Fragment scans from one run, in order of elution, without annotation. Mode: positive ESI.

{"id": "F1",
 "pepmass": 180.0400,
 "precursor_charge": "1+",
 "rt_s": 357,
 "msms": [[56.965, 100], [72.937, 2], [97.991, 51], [113.964, 3], [116.002, 17], [116.972, 9], [139.018, 8], [139.988, 4]]}

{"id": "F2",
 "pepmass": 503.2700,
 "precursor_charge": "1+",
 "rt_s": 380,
 "msms": [[467.298, 100], [468.302, 12], [503.275, 16]]}

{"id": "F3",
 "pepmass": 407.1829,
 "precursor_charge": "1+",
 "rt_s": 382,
 "msms": [[69.070, 1], [95.085, 1], [273.112, 1], [323.131, 3], [325.145, 18], [326.148, 1], [341.141, 1], [343.156, 18], [344.156, 1], [356.990, 1], [366.171, 9], [367.176, 1], [384.160, 2], [407.183, 100]]}

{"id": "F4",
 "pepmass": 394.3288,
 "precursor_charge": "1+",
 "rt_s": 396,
 "msms": [[393.316, 1], [394.329, 100]]}

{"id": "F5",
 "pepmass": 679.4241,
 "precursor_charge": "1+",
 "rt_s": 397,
 "msms": [[56.965, 2], [341.179, 100], [342.182, 9], [359.189, 68], [360.193, 6], [373.205, 2], [377.200, 6], [382.205, 23], [383.208, 3], [400.216, 8]]}

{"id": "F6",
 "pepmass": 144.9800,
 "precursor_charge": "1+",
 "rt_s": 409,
 "msms": [[62.929, 20], [103.956, 15], [121.966, 100], [122.019, 2], [144.982, 16]]}

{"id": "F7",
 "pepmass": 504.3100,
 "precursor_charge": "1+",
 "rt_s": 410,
 "msms": [[57.070, 4], [71.086, 3], [95.085, 3], [120.966, 16], [145.998, 5], [164.008, 3], [176.992, 5], [195.003, 14], [341.305, 30], [342.309, 3], [443.253, 24], [461.264, 100], [462.267, 8], [504.305, 17]]}

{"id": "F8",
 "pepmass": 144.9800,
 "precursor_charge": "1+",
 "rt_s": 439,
 "msms": [[62.929, 20], [103.956, 17], [121.966, 100], [144.982, 15]]}

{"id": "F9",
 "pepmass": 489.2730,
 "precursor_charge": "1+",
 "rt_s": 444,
 "msms": [[112.991, 38], [131.001, 61], [149.012, 56], [172.028, 17], [187.028, 63], [205.038, 100], [223.049, 32], [228.054, 17], [246.065, 15], [313.204, 38], [331.217, 13], [387.241, 73], [428.266, 10], [443.268, 52]]}

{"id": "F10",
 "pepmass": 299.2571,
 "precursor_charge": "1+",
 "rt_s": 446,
 "msms": [[55.055, 14], [57.034, 31], [57.070, 98], [67.055, 19], [69.070, 35], [71.086, 79], [81.070, 39], [83.086, 31], [85.101, 44], [95.086, 60], [97.101, 21], [109.101, 32], [123.117, 19], [299.261, 100]]}

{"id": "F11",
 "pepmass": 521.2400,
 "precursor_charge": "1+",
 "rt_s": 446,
 "msms": [[73.065, 2], [86.096, 4], [104.107, 18], [184.073, 25], [449.287, 100], [450.290, 16], [485.264, 10], [521.241, 17]]}

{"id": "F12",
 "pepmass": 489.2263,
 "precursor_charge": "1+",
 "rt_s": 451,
 "msms": [[81.034, 3], [105.070, 100], [106.073, 3], [111.044, 2], [119.049, 13], [211.094, 3], [451.304, 5], [452.307, 3]]}

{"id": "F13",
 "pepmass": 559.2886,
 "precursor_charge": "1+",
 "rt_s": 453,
 "msms": [[69.070, 5], [83.086, 4], [87.044, 3], [93.071, 3], [95.085, 7], [99.044, 4], [111.044, 5], [113.099, 3], [142.938, 7], [217.141, 3], [270.276, 3], [559.287, 100]]}

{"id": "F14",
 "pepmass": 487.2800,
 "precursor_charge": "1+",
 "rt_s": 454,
 "msms": [[313.204, 5], [441.252, 6], [451.303, 100], [452.307, 11]]}

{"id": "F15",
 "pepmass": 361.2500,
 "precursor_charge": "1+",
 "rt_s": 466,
 "msms": [[57.070, 7], [67.054, 7], [69.070, 6], [71.085, 8], [81.070, 12], [91.054, 9], [93.070, 5], [95.086, 18], [109.101, 9], [119.085, 6], [121.101, 7], [135.116, 7], [268.299, 5], [361.255, 100]]}

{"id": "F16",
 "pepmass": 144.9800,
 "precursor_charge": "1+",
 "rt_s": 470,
 "msms": [[62.929, 23], [103.956, 19], [121.966, 100], [131.962, 3], [144.982, 14]]}

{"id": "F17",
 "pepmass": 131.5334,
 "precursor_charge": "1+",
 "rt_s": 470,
 "msms": [[77.999, 20], [87.004, 81], [88.004, 100], [89.002, 20], [94.012, 6], [95.012, 6], [96.009, 5], [97.010, 32], [98.007, 6], [110.020, 16], [111.020, 33], [112.018, 8], [113.964, 31], [115.964, 18]]}

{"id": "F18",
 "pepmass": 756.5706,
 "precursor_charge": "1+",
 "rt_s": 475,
 "msms": [[57.070, 11], [59.050, 2], [95.086, 2], [184.073, 9], [251.046, 47], [307.109, 58], [308.113, 5], [363.172, 100], [364.176, 8], [419.235, 41], [420.237, 2], [475.297, 8]]}

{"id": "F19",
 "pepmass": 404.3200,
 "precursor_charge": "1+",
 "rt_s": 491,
 "msms": [[57.070, 4], [67.055, 3], [71.086, 4], [81.070, 6], [83.086, 4], [95.086, 7], [107.085, 3], [109.101, 4], [120.081, 100], [121.084, 3], [121.101, 3], [166.086, 66], [184.073, 3], [363.271, 11]]}

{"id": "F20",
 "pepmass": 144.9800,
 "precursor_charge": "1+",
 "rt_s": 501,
 "msms": [[62.929, 21], [103.955, 22], [121.966, 100], [131.962, 3], [144.982, 13]]}

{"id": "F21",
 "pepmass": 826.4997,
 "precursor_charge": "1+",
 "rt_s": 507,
 "msms": [[62.982, 6], [88.997, 32], [111.044, 3], [116.993, 2], [162.907, 9], [329.242, 100], [330.245, 7], [429.167, 3], [432.190, 14], [446.169, 10], [450.202, 2], [473.219, 2], [476.217, 6], [826.505, 18]]}

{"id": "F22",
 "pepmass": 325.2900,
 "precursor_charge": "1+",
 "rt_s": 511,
 "msms": [[57.070, 6], [69.070, 3], [71.086, 4], [75.026, 60], [85.101, 3], [93.037, 100], [95.086, 3], [97.101, 2], [107.052, 6], [116.053, 35], [261.894, 3], [284.294, 47], [285.303, 3], [325.292, 32]]}

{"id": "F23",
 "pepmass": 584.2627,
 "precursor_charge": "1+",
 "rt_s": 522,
 "msms": [[213.102, 4], [224.107, 4], [227.118, 13], [269.104, 7], [271.144, 6], [285.123, 3], [286.131, 30], [287.135, 2], [297.122, 2], [299.139, 100], [300.142, 7], [584.262, 3]]}

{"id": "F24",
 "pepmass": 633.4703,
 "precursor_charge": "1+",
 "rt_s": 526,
 "msms": [[59.050, 7], [81.070, 3], [89.060, 2], [109.101, 2], [111.044, 2], [195.100, 6], [251.127, 5], [353.230, 100], [354.235, 8], [633.473, 57]]}

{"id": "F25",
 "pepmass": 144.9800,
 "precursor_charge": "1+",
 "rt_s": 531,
 "msms": [[62.929, 24], [103.956, 22], [121.966, 100], [131.962, 3], [144.982, 14]]}

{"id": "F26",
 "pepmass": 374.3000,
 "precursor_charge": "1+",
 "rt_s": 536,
 "msms": [[57.070, 1], [69.070, 1], [71.086, 1], [81.070, 1], [83.086, 1], [85.101, 1], [95.086, 1], [120.860, 1], [131.086, 1], [192.102, 1], [374.304, 100]]}

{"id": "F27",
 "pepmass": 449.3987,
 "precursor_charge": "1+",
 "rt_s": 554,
 "msms": [[57.034, 20], [57.070, 48], [67.055, 29], [69.070, 38], [71.086, 40], [81.070, 71], [83.086, 43], [85.101, 27], [95.086, 100], [97.101, 32], [109.101, 54], [123.117, 27], [421.403, 33], [449.402, 76]]}

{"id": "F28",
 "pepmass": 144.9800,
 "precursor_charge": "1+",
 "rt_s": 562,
 "msms": [[62.929, 23], [103.956, 20], [121.966, 100], [131.962, 3], [144.982, 15]]}

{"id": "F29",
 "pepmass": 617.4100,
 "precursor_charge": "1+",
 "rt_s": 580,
 "msms": [[131.000, 15], [170.995, 24], [174.990, 51], [185.011, 55], [189.006, 100], [199.026, 50], [203.021, 60], [212.021, 23], [213.042, 26], [217.036, 14], [226.037, 23], [239.058, 12], [253.074, 14], [337.169, 16]]}

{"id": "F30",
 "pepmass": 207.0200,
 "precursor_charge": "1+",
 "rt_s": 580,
 "msms": [[115.964, 100], [116.972, 4], [129.980, 3], [133.975, 22], [138.980, 2], [156.991, 21], [165.991, 6], [184.002, 10], [207.018, 5]]}

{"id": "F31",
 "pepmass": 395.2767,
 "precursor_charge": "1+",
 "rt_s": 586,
 "msms": [[51.928, 4], [57.070, 4], [124.895, 6], [198.880, 6], [227.212, 5], [272.053, 5], [331.177, 9], [354.375, 51], [395.279, 100]]}

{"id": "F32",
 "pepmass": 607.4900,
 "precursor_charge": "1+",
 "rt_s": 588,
 "msms": [[59.050, 2], [95.085, 4], [107.900, 2], [109.102, 3], [115.964, 4], [121.101, 2], [131.000, 3], [258.296, 3], [454.396, 3], [607.491, 100]]}

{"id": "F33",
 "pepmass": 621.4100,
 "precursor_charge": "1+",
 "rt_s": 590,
 "msms": [[158.995, 45], [173.011, 45], [174.990, 52], [177.006, 45], [181.052, 79], [185.011, 46], [187.027, 39], [189.005, 100], [195.068, 64], [199.027, 38], [203.021, 56], [209.083, 38], [213.042, 39], [539.361, 72]]}

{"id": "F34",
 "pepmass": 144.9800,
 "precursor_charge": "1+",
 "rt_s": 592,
 "msms": [[62.929, 21], [103.956, 15], [121.966, 100], [144.982, 18]]}

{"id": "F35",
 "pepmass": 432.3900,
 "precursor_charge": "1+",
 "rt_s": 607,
 "msms": [[57.070, 3], [71.086, 3], [136.088, 5], [137.095, 2], [164.083, 43], [164.115, 3], [165.091, 100], [166.095, 63], [167.097, 12], [177.090, 2], [178.095, 3], [205.123, 8], [206.126, 10], [432.387, 32]]}

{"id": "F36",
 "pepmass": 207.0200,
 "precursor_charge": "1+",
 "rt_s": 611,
 "msms": [[115.964, 100], [116.972, 5], [129.980, 2], [133.975, 22], [138.980, 2], [139.988, 2], [156.991, 24], [165.991, 7], [184.002, 10], [207.017, 6]]}

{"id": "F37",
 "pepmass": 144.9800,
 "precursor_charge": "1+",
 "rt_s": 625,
 "msms": [[62.929, 22], [103.956, 15], [121.966, 100], [135.982, 2], [144.982, 18]]}

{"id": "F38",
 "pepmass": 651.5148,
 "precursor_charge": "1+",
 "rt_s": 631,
 "msms": [[57.065, 6], [59.050, 17], [95.932, 6], [117.959, 10], [186.906, 8], [270.249, 7], [442.506, 8], [651.516, 100]]}

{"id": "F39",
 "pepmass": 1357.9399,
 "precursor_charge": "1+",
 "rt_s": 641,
 "msms": [[139.096, 6], [383.139, 12], [439.205, 64], [440.203, 7], [440.894, 9], [495.265, 100], [496.270, 40], [551.330, 41], [552.332, 8], [607.391, 41], [608.393, 9], [663.453, 55], [664.454, 37]]}

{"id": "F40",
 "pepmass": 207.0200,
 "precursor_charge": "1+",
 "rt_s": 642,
 "msms": [[115.964, 100], [116.973, 4], [129.980, 3], [133.975, 22], [138.980, 2], [142.975, 2], [156.991, 20], [165.991, 6], [184.002, 10], [207.018, 5]]}

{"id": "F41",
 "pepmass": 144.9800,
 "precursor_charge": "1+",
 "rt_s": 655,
 "msms": [[62.929, 21], [103.956, 17], [121.966, 100], [131.962, 2], [144.982, 17]]}

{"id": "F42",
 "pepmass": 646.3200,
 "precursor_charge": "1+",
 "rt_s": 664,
 "msms": [[115.964, 100], [133.975, 11], [156.991, 46], [213.932, 50], [231.942, 21], [236.947, 55], [254.959, 9], [277.973, 11], [325.999, 6]]}

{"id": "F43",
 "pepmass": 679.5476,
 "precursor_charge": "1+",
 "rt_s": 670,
 "msms": [[59.050, 11], [73.047, 6], [91.057, 10], [108.913, 6], [150.946, 6], [167.055, 26], [339.895, 6], [679.550, 100]]}

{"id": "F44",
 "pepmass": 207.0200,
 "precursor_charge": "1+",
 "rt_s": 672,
 "msms": [[115.964, 100], [116.973, 4], [129.980, 3], [133.975, 22], [156.991, 20], [165.991, 6], [184.001, 10], [207.018, 6]]}

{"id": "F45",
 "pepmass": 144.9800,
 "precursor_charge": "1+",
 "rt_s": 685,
 "msms": [[62.929, 23], [103.956, 19], [121.966, 100], [131.962, 2], [144.982, 17]]}

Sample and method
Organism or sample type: Mus musculus
Mass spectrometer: Q Exactive
This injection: material: serum; extract: methanol-water (4:1); strain: C57BL/6N; method: C18 reverse phase, positive mode, Q Exactive; treatment: sleep deprivation
Data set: ONR Primary - plasma
Tags: sleep, GNPS, plasma, metabolomics
MassIVE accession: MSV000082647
